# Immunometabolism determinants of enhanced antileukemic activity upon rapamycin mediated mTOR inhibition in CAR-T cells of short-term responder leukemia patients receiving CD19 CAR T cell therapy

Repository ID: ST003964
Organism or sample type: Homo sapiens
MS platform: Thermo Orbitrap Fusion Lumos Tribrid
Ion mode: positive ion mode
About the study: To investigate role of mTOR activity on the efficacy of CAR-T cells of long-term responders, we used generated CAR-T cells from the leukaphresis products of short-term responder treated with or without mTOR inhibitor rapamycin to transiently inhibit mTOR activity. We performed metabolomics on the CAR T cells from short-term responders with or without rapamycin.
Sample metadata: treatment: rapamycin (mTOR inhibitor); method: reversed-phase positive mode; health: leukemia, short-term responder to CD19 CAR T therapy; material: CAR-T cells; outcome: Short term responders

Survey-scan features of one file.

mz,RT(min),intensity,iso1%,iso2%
526.4105,14.85,3.5e5,-,-
530.4055,14.85,3.5e5,-,-
152.1070,14.85,3.5e5,-,-
787.6039,14.86,9.1e5,40,-
539.1290,14.86,7.5e5,-,-
485.2729,14.86,5.6e5,-,-
1074.3047,14.86,4.9e5,-,-
416.3524,14.86,4.8e5,-,-
185.1173,14.86,4.5e5,-,-
478.2648,14.86,4.1e5,-,-
522.2911,14.86,3.6e5,-,-
368.3158,14.87,1.2e6,-,-
810.5993,14.87,1.2e6,-,-
502.3739,14.87,7.1e5,-,-
301.1646,14.87,6.5e5,-,-
512.3067,14.87,5.3e5,-,-
453.3576,14.87,5.0e5,-,-
524.3067,14.87,4.6e5,-,-
555.2777,14.87,4.2e5,-,-
451.3416,14.87,4.1e5,-,-
153.0546,14.87,4.1e5,-,-
508.2750,14.87,4.0e5,-,-
508.3115,14.87,3.7e5,-,-
456.3687,14.87,3.4e5,-,-
461.2359,14.88,7.7e5,-,-
414.3216,14.88,6.3e5,-,-
458.3480,14.88,5.9e5,-,-
435.3093,14.88,5.5e5,-,-
440.3735,14.88,5.1e5,-,-
343.2858,14.88,5.0e5,-,-
417.2100,14.88,4.6e5,-,-
167.0703,14.88,4.4e5,-,-
627.5349,14.89,7.8e5,-,-
377.3050,14.89,5.3e5,-,-
439.2704,14.89,4.4e5,-,-
339.3451,14.90,1.1e6,-,-
750.5429,14.90,8.1e5,-,-
147.1168,14.90,5.8e5,-,-
207.0175,14.90,5.3e5,-,-
432.2957,14.90,5.1e5,-,-
